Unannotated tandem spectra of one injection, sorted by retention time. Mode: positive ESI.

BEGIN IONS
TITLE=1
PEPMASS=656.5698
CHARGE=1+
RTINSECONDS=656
375.298 26
457.376 21
656.571 100
END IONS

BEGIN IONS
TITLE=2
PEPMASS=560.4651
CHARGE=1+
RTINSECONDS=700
81.070 7
91.869 14
95.085 8
109.101 11
121.064 9
121.101 7
131.086 8
240.196 15
257.191 10
560.460 100
END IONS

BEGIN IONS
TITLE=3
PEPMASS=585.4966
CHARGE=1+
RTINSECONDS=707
117.091 1
247.178 17
266.173 15
585.497 100
END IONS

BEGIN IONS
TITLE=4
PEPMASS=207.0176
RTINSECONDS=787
115.964 100
116.972 7
124.978 4
133.975 41
148.087 4
156.991 17
165.113 6
165.991 8
184.002 16
207.018 5
END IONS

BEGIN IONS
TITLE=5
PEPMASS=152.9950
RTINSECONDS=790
88.004 20
89.002 100
98.007 49
100.015 34
111.020 14
111.969 48
112.018 92
117.960 30
129.979 23
135.970 18
END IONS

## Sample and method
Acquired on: Q Exactive
Method: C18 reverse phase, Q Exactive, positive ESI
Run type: blank
Study: Lab ETNP 2017 and 2018
Tags: DOM, marine metabolomes
